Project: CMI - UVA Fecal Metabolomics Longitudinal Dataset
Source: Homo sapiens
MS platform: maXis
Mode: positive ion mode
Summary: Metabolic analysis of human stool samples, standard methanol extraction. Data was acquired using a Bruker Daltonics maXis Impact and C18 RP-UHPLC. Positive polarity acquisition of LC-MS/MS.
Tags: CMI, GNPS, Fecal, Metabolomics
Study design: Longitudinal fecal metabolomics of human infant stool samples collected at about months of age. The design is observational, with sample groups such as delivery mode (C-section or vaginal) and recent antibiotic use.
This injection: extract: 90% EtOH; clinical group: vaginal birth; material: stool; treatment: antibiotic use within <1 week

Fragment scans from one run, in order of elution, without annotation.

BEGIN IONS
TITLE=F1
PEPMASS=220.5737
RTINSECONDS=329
105.0335 100
179.0025 22
215.0258 21
163.0774 20
160.9913 19
197.0129 17
95.0483 11
106.0366 6
162.9971 6
115.0109 6
149.0918 6
155.9908 6
217.0732 6
191.0238 5
END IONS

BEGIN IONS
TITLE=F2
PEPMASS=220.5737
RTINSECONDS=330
105.0335 100
215.0249 21
163.0756 18
197.0118 15
179.0042 12
209.0637 9
106.0371 9
95.0476 7
200.0627 5
147.9812 4
150.9884 4
209.0214 4
81.0677 4
160.9918 4
END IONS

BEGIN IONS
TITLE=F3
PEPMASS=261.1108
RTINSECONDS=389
261.1086 100
153.9933 11
204.0080 11
175.9966 10
81.0690 10
83.0862 9
126.0412 9
207.0277 9
109.0918 8
133.1014 8
205.0760 8
96.9628 7
121.1049 7
194.0239 7
END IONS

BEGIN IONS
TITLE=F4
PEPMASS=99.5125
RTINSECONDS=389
88.0048 100
97.0099 96
89.0054 65
79.0000 33
78.9452 16
END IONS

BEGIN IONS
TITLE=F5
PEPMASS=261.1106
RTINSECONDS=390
261.1075 100
147.1196 14
99.0804 12
104.9935 8
169.0584 8
205.1271 7
84.0429 6
255.9974 6
151.1157 6
150.1332 6
187.0261 6
145.0985 5
105.0687 4
219.0263 4
END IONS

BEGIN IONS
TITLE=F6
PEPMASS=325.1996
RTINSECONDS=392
325.2004 100
323.2494 7
269.1417 4
97.1034 3
179.0065 3
123.1160 3
211.0646 2
286.1150 2
168.0736 2
184.0754 2
99.0819 2
128.9844 2
137.1378 2
169.1062 2
END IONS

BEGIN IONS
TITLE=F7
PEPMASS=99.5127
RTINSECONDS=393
97.0107 100
93.0059 37
87.0084 34
98.0061 31
96.0109 24
87.0941 22
97.9778 16
88.0074 13
END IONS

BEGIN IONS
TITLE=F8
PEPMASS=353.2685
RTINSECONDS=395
353.2641 100
351.2211 25
239.0583 22
329.1673 18
311.3104 15
313.1432 15
252.0249 14
85.1018 14
271.2508 13
149.0090 13
225.0349 13
145.9329 13
151.0086 13
295.1878 13
END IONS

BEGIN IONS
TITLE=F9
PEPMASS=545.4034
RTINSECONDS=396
545.4034 100
337.1002 15
227.1288 12
329.2047 7
313.1313 6
327.2119 6
171.0649 5
101.0599 5
150.1268 5
169.1057 5
101.0930 5
87.0463 5
95.0836 5
183.0871 5
END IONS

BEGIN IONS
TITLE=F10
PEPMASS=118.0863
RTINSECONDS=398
118.0873 100
76.9318 16
END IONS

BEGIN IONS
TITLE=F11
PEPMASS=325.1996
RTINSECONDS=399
325.1981 100
123.0406 4
137.0001 4
115.0529 3
133.1008 3
120.9988 3
263.2196 3
177.1711 3
149.1411 2
165.0538 2
277.2132 2
81.0705 2
128.0591 2
77.0049 2
END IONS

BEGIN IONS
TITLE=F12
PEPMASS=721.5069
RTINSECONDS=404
721.5100 100
719.4493 10
161.0975 6
315.1641 5
138.0996 5
269.1259 4
217.1052 4
137.0537 4
321.8571 4
133.0845 4
209.1127 4
365.1405 4
555.3613 4
200.0066 3
END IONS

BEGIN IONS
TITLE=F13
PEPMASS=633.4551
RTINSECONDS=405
633.4542 100
631.4120 10
337.1043 8
95.0874 4
377.2723 3
462.3219 3
630.3715 3
144.0782 3
121.1024 3
503.3260 3
139.1108 3
288.0040 3
80.9483 2
81.0693 2
END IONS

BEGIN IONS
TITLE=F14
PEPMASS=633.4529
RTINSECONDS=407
633.4574 100
631.4113 25
337.1041 13
307.2662 11
123.1160 9
615.4477 7
455.3034 7
104.9832 6
326.1361 6
88.9207 6
230.1426 6
630.4250 6
285.2823 6
133.0960 5
END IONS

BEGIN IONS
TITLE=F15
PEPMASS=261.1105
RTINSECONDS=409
261.1141 100
95.0866 9
212.1483 9
245.2256 8
189.1532 7
91.0530 7
256.8987 7
259.1788 6
137.1312 6
169.0879 5
171.9290 5
219.1341 5
141.1302 4
193.1627 4
END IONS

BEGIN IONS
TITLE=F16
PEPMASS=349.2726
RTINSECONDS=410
349.2737 100
347.2629 12
161.0836 7
316.6669 7
203.1838 6
301.9589 6
318.2065 6
77.0396 6
115.0832 5
286.9213 5
95.0838 5
113.9785 5
184.0702 5
311.1093 5
END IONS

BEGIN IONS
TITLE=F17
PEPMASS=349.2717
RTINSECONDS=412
349.2668 100
192.1443 18
265.1137 18
97.0637 16
195.1214 14
77.0374 14
311.2660 14
317.1862 13
329.2701 12
288.8962 12
345.8286 11
81.0694 11
148.0053 11
91.0560 11
END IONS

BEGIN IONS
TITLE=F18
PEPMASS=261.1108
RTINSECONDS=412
261.1088 100
212.0152 17
113.0602 13
162.9720 12
135.1037 12
123.0843 12
130.9980 12
216.1071 12
95.0869 11
107.9846 11
177.1680 11
252.0908 10
93.0699 10
206.0858 10
END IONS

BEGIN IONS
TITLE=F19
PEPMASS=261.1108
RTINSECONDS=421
261.1085 100
146.0457 13
162.1421 10
81.0744 9
125.0589 9
194.0014 9
255.9054 8
95.0822 8
95.0494 7
241.1254 7
159.0338 6
109.0997 5
140.8656 4
245.1005 4
END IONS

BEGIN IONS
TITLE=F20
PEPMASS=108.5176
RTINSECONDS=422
98.0129 100
97.0091 82
88.0048 72
87.0036 41
106.0149 39
96.0065 36
77.9985 31
86.0073 28
78.9984 26
102.0042 24
89.0662 8
END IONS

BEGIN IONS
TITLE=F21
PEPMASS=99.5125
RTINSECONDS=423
97.0088 100
88.0033 49
98.0053 35
89.0012 11
90.9403 9
88.1133 7
97.9554 5
END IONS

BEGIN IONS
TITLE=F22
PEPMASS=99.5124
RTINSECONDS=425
97.0099 100
88.0052 43
89.0023 20
98.0046 12
93.0029 7
79.0009 7
80.9953 5
79.9956 4
97.9822 4
END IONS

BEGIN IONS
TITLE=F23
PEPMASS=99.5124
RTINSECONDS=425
97.0098 100
88.0047 73
98.0105 25
78.9980 7
79.9955 6
93.0032 4
89.0014 4
87.0036 4
89.8652 4
END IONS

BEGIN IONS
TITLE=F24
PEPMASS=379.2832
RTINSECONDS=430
379.2878 100
133.1046 15
118.0841 15
123.0392 11
149.0667 11
195.1268 11
86.9921 10
199.0249 10
377.2968 10
169.0886 9
199.0053 9
295.1967 9
358.9935 9
377.2365 9
END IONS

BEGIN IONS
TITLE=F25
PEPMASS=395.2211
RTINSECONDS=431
331.1777 100
349.1909 94
367.1963 83
189.0096 52
174.9924 49
313.1682 43
116.9707 29
351.1887 28
369.1988 27
140.9879 26
159.0004 22
152.9980 20
145.0124 20
184.9860 20
END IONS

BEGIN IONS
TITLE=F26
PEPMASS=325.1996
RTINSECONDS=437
325.1972 100
111.0832 12
97.0649 12
247.2393 10
233.9016 10
265.2558 10
95.0886 7
126.9692 7
139.1113 7
212.8777 7
93.0714 6
112.0494 6
249.1913 6
176.8618 6
END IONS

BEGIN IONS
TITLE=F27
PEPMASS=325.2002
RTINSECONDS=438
325.1990 100
97.0665 15
135.1211 14
95.0856 12
323.1607 11
97.1038 11
81.0668 10
85.0968 9
177.1666 9
265.2426 8
247.2452 7
203.0446 6
141.0007 6
98.1035 6
END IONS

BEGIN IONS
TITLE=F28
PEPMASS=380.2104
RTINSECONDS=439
357.1964 100
337.1692 87
199.0284 82
339.1804 75
185.0115 64
203.0217 58
189.0089 53
241.0743 48
170.9984 47
174.9906 45
152.9980 43
359.1871 38
157.0146 36
358.1960 33
END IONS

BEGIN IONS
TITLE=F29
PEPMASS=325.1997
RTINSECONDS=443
325.2021 100
97.1036 13
243.8902 13
93.0688 11
299.2580 11
85.1032 10
81.0714 10
247.2423 9
83.0870 8
123.0466 8
269.1411 7
269.1075 6
223.1045 6
98.1064 6
END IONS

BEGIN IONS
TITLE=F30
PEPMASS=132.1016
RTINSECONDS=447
86.0954 100
132.1018 39
97.0095 27
79.9963 16
88.0031 13
89.0044 10
117.9310 10
END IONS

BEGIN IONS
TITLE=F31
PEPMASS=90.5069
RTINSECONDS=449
88.5057 100
85.5232 64
89.0042 64
79.9965 48
END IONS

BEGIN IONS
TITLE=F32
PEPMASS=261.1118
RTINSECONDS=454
261.1118 100
228.8950 16
210.8860 11
235.0285 9
146.0469 9
231.8968 8
246.9107 8
152.9830 7
214.8868 7
230.8942 6
251.9102 6
162.0054 6
259.0879 6
196.8776 4
END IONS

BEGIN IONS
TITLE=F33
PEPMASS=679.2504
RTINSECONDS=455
365.1376 100
337.1059 64
338.1079 24
366.1382 17
365.1002 12
253.1569 8
286.1378 8
540.9059 8
151.0405 7
501.0309 7
118.9635 7
217.1620 6
437.1805 6
301.0063 6
END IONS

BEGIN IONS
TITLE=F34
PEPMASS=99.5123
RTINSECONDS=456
97.0097 100
88.0042 79
98.0062 23
88.0494 11
79.9937 10
83.9963 9
89.0026 7
84.9461 7
97.9824 7
END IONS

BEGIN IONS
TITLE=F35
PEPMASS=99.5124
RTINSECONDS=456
88.0044 100
97.0100 88
89.0015 34
98.0076 31
79.9951 8
78.9967 7
END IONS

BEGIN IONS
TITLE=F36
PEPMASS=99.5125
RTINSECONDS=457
97.0096 100
88.0048 48
78.9992 16
98.0076 16
84.9477 5
89.0049 4
END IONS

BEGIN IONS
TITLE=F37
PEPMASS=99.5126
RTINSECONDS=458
97.0099 100
88.0040 62
98.0068 23
78.9987 12
83.9954 5
93.0006 5
87.0088 4
83.9376 4
END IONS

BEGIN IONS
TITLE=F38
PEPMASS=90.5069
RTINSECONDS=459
88.0030 100
83.9979 43
88.1218 25
80.9402 13
END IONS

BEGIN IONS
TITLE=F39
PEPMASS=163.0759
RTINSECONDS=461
163.0774 100
105.0338 43
117.9605 27
92.0509 15
115.9658 15
92.9488 12
121.9715 12
137.0910 11
135.9735 10
76.9315 10
116.9721 10
119.9750 9
131.0855 9
128.9626 8
END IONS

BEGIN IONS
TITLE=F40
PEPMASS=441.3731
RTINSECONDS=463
441.3770 100
439.3593 10
149.0953 9
107.0821 7
123.1148 7
135.0863 6
288.2468 6
235.1713 6
135.1186 5
161.1411 5
385.3329 5
149.1301 5
244.1291 5
255.2086 5
END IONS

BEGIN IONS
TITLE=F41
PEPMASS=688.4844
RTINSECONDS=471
186.1231 100
157.1020 93
99.0816 72
117.0908 65
505.3442 57
175.1395 49
389.2543 42
331.2072 39
447.3026 36
81.0306 34
448.2824 31
101.0940 30
313.2025 28
681.4614 27
END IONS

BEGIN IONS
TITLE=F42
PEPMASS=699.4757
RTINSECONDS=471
699.4744 100
697.4081 51
184.0711 10
337.1120 9
135.1196 9
384.7139 6
81.0703 6
273.1948 5
137.1100 5
186.1225 5
243.1583 5
442.4251 5
118.0847 5
382.1917 5
END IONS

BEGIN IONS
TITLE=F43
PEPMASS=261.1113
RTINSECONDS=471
261.1127 100
126.9693 22
189.9999 14
105.0319 14
233.9072 14
237.8929 12
85.1045 12
235.8948 11
229.1468 9
188.1441 9
133.9764 9
243.8846 9
155.9757 8
118.9654 8
END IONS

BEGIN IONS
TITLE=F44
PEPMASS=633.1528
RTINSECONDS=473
633.1492 100
373.1006 11
223.0663 8
358.0703 6
209.0802 5
355.0714 5
448.1344 5
631.4246 5
373.0693 5
269.0001 5
431.0904 5
95.0860 4
281.0531 4
189.1664 4
END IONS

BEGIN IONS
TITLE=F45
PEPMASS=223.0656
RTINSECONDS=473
192.0053 100
137.9614 71
165.1271 56
201.9755 56
182.9493 53
191.0065 53
161.9657 50
209.0147 50
213.0101 50
116.9722 49
84.9355 47
131.0001 43
155.9745 37
177.9567 36
END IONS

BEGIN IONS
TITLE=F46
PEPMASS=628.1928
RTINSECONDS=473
299.0655 100
355.0735 67
225.0467 49
285.0137 48
223.0635 47
266.9980 43
371.1064 42
297.0878 40
207.0316 31
149.0453 28
281.0536 26
625.3917 24
359.0227 23
226.0413 20
END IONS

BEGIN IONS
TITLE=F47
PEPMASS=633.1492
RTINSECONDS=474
633.1522 100
207.0315 10
373.0948 10
356.0738 8
224.0611 7
301.0655 7
225.0551 7
358.0775 5
299.0739 5
374.0894 5
357.0662 5
301.8371 5
631.4280 5
167.0587 5
END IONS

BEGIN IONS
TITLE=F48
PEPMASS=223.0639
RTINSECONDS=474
209.0148 100
153.0072 75
137.0088 67
157.9513 63
200.9727 61
143.9638 58
182.9547 57
188.9878 55
99.0776 54
116.9322 53
207.0273 53
192.9954 50
223.0665 50
134.0956 49
END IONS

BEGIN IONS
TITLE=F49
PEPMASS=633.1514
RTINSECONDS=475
633.1517 100
301.0696 12
357.0712 8
225.0426 8
225.0575 8
274.0936 7
372.1063 6
631.4500 6
374.0963 6
445.1245 6
91.0587 6
187.1480 6
349.1653 5
619.1709 5
END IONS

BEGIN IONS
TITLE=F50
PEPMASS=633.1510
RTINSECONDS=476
633.1533 100
357.0616 15
285.0111 12
121.0686 12
75.0433 10
452.3416 10
335.1964 10
447.3096 9
207.1426 9
631.4253 9
334.2095 9
417.3082 9
430.0853 9
373.1249 8
END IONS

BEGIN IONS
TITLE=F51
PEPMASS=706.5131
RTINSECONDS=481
108.0857 100
115.0766 88
137.1094 69
175.1354 64
365.1447 51
702.9513 45
703.4444 39
166.1289 38
87.0467 38
233.1746 35
117.0904 25
419.2096 22
101.0929 21
234.1769 21
END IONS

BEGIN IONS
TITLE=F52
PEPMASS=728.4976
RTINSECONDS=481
728.4991 100
175.1376 9
215.1574 7
724.9661 7
186.1236 6
725.4675 6
197.1128 5
117.0903 4
115.0773 4
311.2210 4
166.1325 4
264.1833 4
448.2933 4
235.1617 3
END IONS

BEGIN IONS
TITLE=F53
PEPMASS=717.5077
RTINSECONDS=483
389.2551 100
175.1331 72
447.2947 64
117.0941 62
564.3751 54
563.3694 53
186.1241 52
233.1783 46
81.0312 41
331.2057 39
99.0803 39
87.0436 36
621.4086 34
157.1241 30
END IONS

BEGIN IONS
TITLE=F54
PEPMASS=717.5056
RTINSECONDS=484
81.0309 100
117.0929 88
447.2962 82
186.1268 72
175.1342 71
157.1039 64
505.3302 63
563.3782 53
389.2507 49
679.4608 47
564.3820 45
157.1244 44
621.4218 43
331.2128 37
END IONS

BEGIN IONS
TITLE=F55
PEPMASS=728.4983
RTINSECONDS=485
728.4977 100
117.0910 9
233.1772 8
115.0798 6
215.1472 6
108.0851 5
389.2405 4
175.1336 4
166.1273 4
81.0330 3
563.3751 3
355.2284 3
147.0124 3
240.0968 3
END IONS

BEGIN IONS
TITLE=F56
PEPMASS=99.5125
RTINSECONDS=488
97.0098 100
98.0069 33
83.9969 29
88.0055 21
89.0030 14
84.9441 8
84.9928 7
END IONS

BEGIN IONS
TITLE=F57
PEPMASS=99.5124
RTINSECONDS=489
97.0093 100
88.0062 51
98.0100 43
78.9983 33
83.9988 17
96.0107 14
84.9458 12
92.9481 12
89.0009 11
END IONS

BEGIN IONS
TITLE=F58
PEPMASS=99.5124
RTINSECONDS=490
97.0098 100
98.0066 43
88.0041 32
78.9988 11
89.0041 11
83.9956 9
END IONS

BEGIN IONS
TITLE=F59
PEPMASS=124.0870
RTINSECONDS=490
124.0854 100
115.9653 17
102.9568 10
116.9730 10
END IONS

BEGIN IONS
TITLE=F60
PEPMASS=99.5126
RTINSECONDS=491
97.0094 100
98.0073 24
88.0040 21
93.0045 10
78.9961 6
89.0012 5
83.9081 4
END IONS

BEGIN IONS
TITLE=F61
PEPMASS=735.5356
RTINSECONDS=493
137.1086 100
108.0863 88
117.0912 70
233.1749 45
87.0459 44
291.2204 30
367.2702 25
309.2249 25
166.1284 24
175.1328 24
157.1216 21
467.8100 19
101.0975 18
234.1776 17
END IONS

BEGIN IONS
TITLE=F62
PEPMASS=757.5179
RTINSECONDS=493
757.5207 100
186.1248 8
87.0453 4
505.3246 4
719.4859 4
621.4226 3
184.1180 3
447.2929 3
386.7318 3
302.2087 3
563.3652 3
157.1231 3
235.1636 3
293.7061 3
END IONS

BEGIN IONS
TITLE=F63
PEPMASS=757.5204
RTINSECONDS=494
757.5162 100
186.1232 5
233.1761 3
101.0932 3
331.2055 3
115.0726 3
117.0915 2
505.3492 2
727.5042 2
447.3165 2
752.1512 2
447.2699 2
467.3143 2
184.0752 2
END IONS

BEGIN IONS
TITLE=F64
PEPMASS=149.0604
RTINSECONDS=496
149.0621 100
105.0397 34
119.9561 12
118.9668 11
116.9735 10
117.9795 9
133.0746 9
126.9677 9
146.0069 7
134.0772 6
77.0408 5
END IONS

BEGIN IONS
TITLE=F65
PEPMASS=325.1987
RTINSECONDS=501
261.9012 100
325.1989 90
281.8969 37
139.9883 29
210.8820 26
262.8986 24
263.8840 20
81.0710 20
223.0633 20
185.0253 19
279.9194 17
228.8913 17
148.0838 16
232.8401 16
END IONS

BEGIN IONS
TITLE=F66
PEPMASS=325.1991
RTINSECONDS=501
261.8920 100
116.9735 47
243.8955 41
210.8858 36
256.8929 35
202.8698 34
238.8788 30
263.8968 27
210.0733 26
228.8941 25
95.0489 23
181.1020 23
107.0839 22
244.8830 21
END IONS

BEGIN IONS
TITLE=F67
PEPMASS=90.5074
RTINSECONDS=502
88.0041 100
78.8200 31
END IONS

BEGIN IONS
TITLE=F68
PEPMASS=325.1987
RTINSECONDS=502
325.2016 100
261.8952 38
279.9077 27
243.8935 21
202.8637 17
228.8980 16
116.9733 14
117.9585 13
115.9630 12
213.1255 11
234.8937 11
106.0373 10
233.9021 10
194.8796 10
END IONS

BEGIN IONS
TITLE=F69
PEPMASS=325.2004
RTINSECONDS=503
325.1997 100
261.8982 47
263.8910 29
243.8832 23
279.9043 17
161.0160 14
228.8937 14
115.9673 12
210.8824 12
230.8715 12
190.1259 11
116.9725 10
323.1559 10
323.0925 10
END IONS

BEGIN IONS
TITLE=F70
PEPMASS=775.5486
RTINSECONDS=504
117.0934 100
447.2930 74
621.4176 66
215.1535 57
186.1242 56
563.3794 52
81.0307 49
679.4638 48
561.3591 40
389.2639 40
175.1331 36
564.3821 28
108.0836 26
390.2582 26
END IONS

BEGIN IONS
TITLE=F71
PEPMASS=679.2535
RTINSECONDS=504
365.1371 100
337.1028 45
186.1256 22
81.0297 21
99.0799 19
175.1339 17
366.1407 16
496.3278 16
342.2201 14
302.2108 14
467.8073 14
338.1035 13
380.2516 12
467.2985 12
END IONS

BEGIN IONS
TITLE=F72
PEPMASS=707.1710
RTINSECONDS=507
707.1673 100
365.1407 18
226.0442 17
372.0999 17
374.0960 15
149.0436 15
267.9936 12
299.0659 11
375.0835 11
366.1458 10
281.0506 9
209.0309 9
360.0387 8
229.0334 7
END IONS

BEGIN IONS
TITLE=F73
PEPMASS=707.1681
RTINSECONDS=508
707.1718 100
365.1430 73
373.1042 55
371.1012 27
357.0804 25
299.0612 23
226.0440 23
225.0454 22
372.0942 22
703.1270 20
301.0694 19
223.0524 19
192.9788 18
634.5961 18
END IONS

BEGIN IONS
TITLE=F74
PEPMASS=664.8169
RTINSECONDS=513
117.0907 100
108.0859 78
175.1323 64
115.0746 33
137.1044 31
99.0804 27
166.1320 27
365.1477 25
176.1407 20
367.2729 19
138.1148 15
213.7874 14
101.0978 13
234.1776 12
END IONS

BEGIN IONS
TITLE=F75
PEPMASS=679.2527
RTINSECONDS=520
365.1383 100
467.3199 25
337.1049 24
99.0803 19
215.1467 18
81.0710 17
351.2354 16
389.2612 14
496.8315 13
338.1114 13
380.7483 13
525.3463 13
621.4249 13
380.2454 12
END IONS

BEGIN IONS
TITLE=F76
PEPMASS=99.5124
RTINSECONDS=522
97.0096 100
88.0036 95
98.0082 42
83.9938 10
89.0004 10
78.9989 9
95.0954 9
84.9451 4
END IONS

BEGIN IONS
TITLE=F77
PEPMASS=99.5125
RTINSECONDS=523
97.0098 100
88.0038 50
98.0081 25
78.9977 11
89.0022 11
92.9973 5
END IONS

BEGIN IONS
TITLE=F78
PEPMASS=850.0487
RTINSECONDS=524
807.9974 100
809.0077 33
245.9436 29
299.9303 24
227.9250 20
850.0384 17
247.9172 14
655.9813 14
675.9841 13
846.0911 13
226.9155 13
230.9226 13
225.0419 12
299.8141 11
END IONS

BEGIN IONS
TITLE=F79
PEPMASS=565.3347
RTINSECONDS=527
565.3365 100
299.3122 16
282.2826 15
310.3090 10
311.3187 9
227.0868 8
151.1463 7
281.2952 7
170.0568 7
453.2171 6
328.3397 6
447.3070 6
359.6581 6
215.1771 6
END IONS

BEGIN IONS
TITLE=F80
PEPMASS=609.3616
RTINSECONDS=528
609.3630 100
325.3134 18
271.1226 12
247.2364 10
101.0970 10
155.0989 8
452.6592 8
228.0939 8
160.9744 6
166.1316 6
409.2660 6
283.2709 6
537.2711 6
199.1720 5
END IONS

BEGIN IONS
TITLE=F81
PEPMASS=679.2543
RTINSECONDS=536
365.1372 100
337.1061 66
366.1371 15
175.1345 14
338.1119 10
117.0934 10
115.0746 9
101.0984 8
108.0889 8
157.1237 7
186.1210 7
677.4633 7
109.1009 6
367.1426 6
END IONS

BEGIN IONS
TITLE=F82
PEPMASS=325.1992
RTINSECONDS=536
325.1987 100
261.8999 64
263.8948 36
192.8755 28
238.8815 26
279.9093 25
243.8859 23
115.9649 17
251.9076 15
281.9044 14
212.8816 14
215.8965 14
228.8914 14
230.8782 14
END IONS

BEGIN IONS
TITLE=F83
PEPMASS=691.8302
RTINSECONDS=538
108.0877 100
117.0910 84
99.0801 51
115.0767 45
87.0452 35
233.1787 31
166.1275 29
195.8065 27
101.0959 24
563.3807 20
244.1681 18
157.1217 16
175.1383 16
195.1527 15
END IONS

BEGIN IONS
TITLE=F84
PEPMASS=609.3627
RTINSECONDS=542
609.3643 100
325.3142 22
265.2523 11
129.0947 7
149.1336 7
181.1579 7
83.0846 6
326.3336 6
177.1649 6
115.0750 6
247.2406 6
167.0778 5
166.1287 5
590.3904 5
END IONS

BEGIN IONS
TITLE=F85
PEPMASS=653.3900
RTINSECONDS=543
337.1055 100
653.3904 99
338.1072 24
339.1149 10
137.0979 7
651.3084 5
253.1089 5
190.9967 5
228.0947 5
245.1435 5
271.1136 5
337.0381 5
581.2977 5
167.1483 4
END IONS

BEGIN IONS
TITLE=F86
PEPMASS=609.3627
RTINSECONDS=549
609.3610 100
265.2532 27
247.2448 18
325.3144 16
283.2604 14
139.1115 9
83.0844 8
143.1109 8
107.0883 7
135.1183 7
326.3228 6
95.0855 6
213.1846 6
149.1422 5
END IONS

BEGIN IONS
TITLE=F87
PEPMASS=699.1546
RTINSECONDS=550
697.4162 100
467.3141 22
186.1225 21
380.2458 16
117.0923 14
233.1770 13
467.8113 13
438.2897 12
215.1449 12
81.0299 11
561.3534 11
679.4587 11
496.8339 10
497.3294 10
END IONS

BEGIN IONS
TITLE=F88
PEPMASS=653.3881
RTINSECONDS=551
337.1067 100
653.3880 98
338.1128 37
117.0890 6
157.1073 5
153.0906 4
287.1517 4
219.1026 4
193.8679 4
221.1853 4
198.0830 4
505.3171 4
609.3941 4
591.3697 3
END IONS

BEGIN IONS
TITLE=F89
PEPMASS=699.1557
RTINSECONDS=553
697.4153 100
186.1235 23
380.2501 22
467.3127 19
525.3398 16
117.0911 16
81.0318 12
563.3693 12
371.2382 11
273.1896 11
409.2695 10
215.1438 10
447.2878 10
409.7793 10
END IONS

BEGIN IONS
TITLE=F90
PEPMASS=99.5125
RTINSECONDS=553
97.0100 100
88.0046 35
89.0037 16
98.0071 13
78.9958 7
78.9858 6
79.9972 5
84.0432 4
83.9947 3
END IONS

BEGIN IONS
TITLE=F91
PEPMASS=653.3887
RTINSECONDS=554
337.1061 100
653.3896 76
338.1133 16
337.0629 5
223.0710 4
403.1990 4
636.5748 4
192.1865 4
310.1312 4
146.9236 3
365.3347 3
298.8459 3
632.6329 3
179.0658 3
END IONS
